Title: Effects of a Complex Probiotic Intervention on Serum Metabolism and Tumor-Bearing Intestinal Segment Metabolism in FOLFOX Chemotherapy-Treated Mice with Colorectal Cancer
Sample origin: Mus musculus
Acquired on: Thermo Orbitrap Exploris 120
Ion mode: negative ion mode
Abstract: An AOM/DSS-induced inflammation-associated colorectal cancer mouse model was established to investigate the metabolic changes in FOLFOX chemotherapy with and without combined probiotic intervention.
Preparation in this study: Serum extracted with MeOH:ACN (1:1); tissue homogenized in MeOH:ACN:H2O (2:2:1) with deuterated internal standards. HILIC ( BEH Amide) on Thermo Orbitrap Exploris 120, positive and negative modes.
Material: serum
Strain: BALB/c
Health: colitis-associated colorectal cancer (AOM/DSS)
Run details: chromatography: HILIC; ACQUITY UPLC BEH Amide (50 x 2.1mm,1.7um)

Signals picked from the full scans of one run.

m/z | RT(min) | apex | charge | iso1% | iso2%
130.014 | 0.06 | 2.1e4 | - | - | -
390.853 | 0.07 | 2.5e4 | - | - | -
805.702 | 0.13 | 2.3e4 | - | - | -
174.961 | 0.13 | 2.3e4 | - | - | -
132.867 | 0.13 | 2.1e4 | - | - | -
821.677 | 0.14 | 2.4e4 | - | - | -
174.001 | 0.17 | 2.7e4 | - | - | -
651.721 | 0.17 | 2.1e4 | - | - | -
248.972 | 0.19 | 2.3e5 | - | - | -
73.029 | 0.22 | 1.3e6 | - | - | -
249.023 | 0.23 | 9.0e5 | - | - | -
495.312 | 0.24 | 1.1e6 | - | - | -
202.017 | 0.24 | 8.1e5 | - | - | -
261.006 | 0.26 | 1.7e6 | - | - | -
249.007 | 0.26 | 1.3e6 | - | - | -
586.449 | 0.26 | 1.3e6 | - | - | -
234.973 | 0.26 | 9.2e5 | - | - | -
119.016 | 0.30 | 6.1e5 | - | - | -
777.561 | 0.32 | 1.2e6 | - | - | -
1042.832 | 0.33 | 1.2e6 | - | - | -
1087.809 | 0.33 | 8.7e5 | - | - | -
1112.823 | 0.34 | 1.5e6 | 1 | 65 | -
431.300 | 0.34 | 1.3e6 | - | - | -
1014.802 | 0.34 | 1.0e6 | - | - | -
377.209 | 0.35 | 1.5e6 | - | - | -
601.457 | 0.35 | 1.1e6 | - | - | -
70.312 | 0.36 | 1.3e6 | - | - | -
575.443 | 0.36 | 8.3e5 | - | - | -
430.197 | 0.37 | 1.7e6 | - | - | -
311.168 | 0.37 | 8.0e5 | - | - | -
417.266 | 0.38 | 1.4e6 | - | - | -
215.001 | 0.38 | 8.6e5 | - | - | -
119.976 | 0.40 | 1.6e6 | - | - | -
765.506 | 0.41 | 1.0e6 | - | - | -
179.988 | 0.41 | 6.7e5 | - | - | -
205.034 | 0.42 | 1.5e6 | - | - | -
881.514 | 0.42 | 1.3e6 | - | - | -
898.541 | 0.42 | 1.3e6 | - | - | -
98.170 | 0.42 | 1.0e6 | - | - | -
325.183 | 0.42 | 6.9e5 | - | - | -
291.195 | 0.42 | 5.3e5 | - | - | -
231.076 | 0.43 | 1.4e6 | - | - | -
283.227 | 0.43 | 1.3e6 | - | - | -
263.164 | 0.43 | 1.1e6 | - | - | -
211.133 | 0.43 | 6.2e5 | - | - | -
76.970 | 0.43 | 3.9e5 | - | - | -
99.008 | 0.43 | 3.8e5 | - | - | -
279.159 | 0.44 | 1.7e6 | - | - | -
555.439 | 0.44 | 1.7e6 | 1 | 32 | -
819.549 | 0.44 | 1.3e6 | - | - | -
211.058 | 0.44 | 1.2e6 | - | - | -
886.613 | 0.44 | 1.1e6 | - | - | -
501.393 | 0.44 | 9.5e5 | - | - | -
349.201 | 0.44 | 9.1e5 | - | - | -
503.409 | 0.44 | 8.6e5 | 1 | 30 | -
477.393 | 0.44 | 7.1e5 | - | - | -
447.346 | 0.44 | 7.0e5 | - | - | -
505.425 | 0.44 | 6.4e5 | - | - | -
257.211 | 0.44 | 6.1e5 | - | - | -
360.147 | 0.44 | 5.2e5 | - | - | -
164.035 | 0.45 | 8.7e5 | - | - | -
267.159 | 0.45 | 7.4e5 | - | - | -
818.550 | 0.45 | 7.3e5 | - | - | -
846.577 | 0.45 | 6.9e5 | - | - | -
155.107 | 0.45 | 6.9e5 | - | - | -
475.377 | 0.45 | 6.8e5 | - | - | -
793.540 | 0.45 | 5.6e5 | - | - | -
119.016 | 0.45 | 5.3e5 | - | - | -
795.558 | 0.45 | 5.2e5 | - | - | -
253.180 | 0.45 | 4.3e5 | - | - | -
365.267 | 0.45 | 2.9e5 | - | - | -
213.149 | 0.46 | 1.3e6 | - | - | -
443.173 | 0.46 | 1.2e6 | - | - | -
781.483 | 0.46 | 6.7e5 | - | - | -
769.543 | 0.46 | 6.5e5 | - | - | -
789.507 | 0.46 | 4.4e5 | - | - | -
789.608 | 0.46 | 2.7e5 | - | - | -
174.055 | 0.47 | 8.9e5 | - | - | -
357.154 | 0.47 | 8.7e5 | - | - | -
140.919 | 0.47 | 8.1e5 | - | - | -
840.493 | 0.47 | 7.5e5 | - | - | -
709.523 | 0.47 | 7.3e5 | - | - | -
158.844 | 0.47 | 7.0e5 | - | - | -
393.163 | 0.47 | 6.6e5 | - | - | -
224.032 | 0.47 | 6.5e5 | - | - | -
961.622 | 0.47 | 6.0e5 | 1 | 37 | -
395.161 | 0.47 | 6.0e5 | - | - | -
303.957 | 0.47 | 5.8e5 | - | - | -
242.048 | 0.47 | 5.7e5 | - | - | -
529.424 | 0.47 | 5.6e5 | - | - | -
101.060 | 0.47 | 5.6e5 | - | - | -
305.956 | 0.47 | 5.3e5 | - | - | -
868.521 | 0.47 | 5.0e5 | - | - | -
153.019 | 0.47 | 4.4e5 | - | - | -
141.091 | 0.47 | 4.1e5 | - | - | -
766.505 | 0.47 | 3.8e5 | - | - | -
240.006 | 0.47 | 3.4e5 | - | - | -
783.475 | 0.47 | 3.1e5 | - | - | -
983.608 | 0.47 | 3.1e5 | - | - | -
741.506 | 0.47 | 2.3e5 | - | - | -
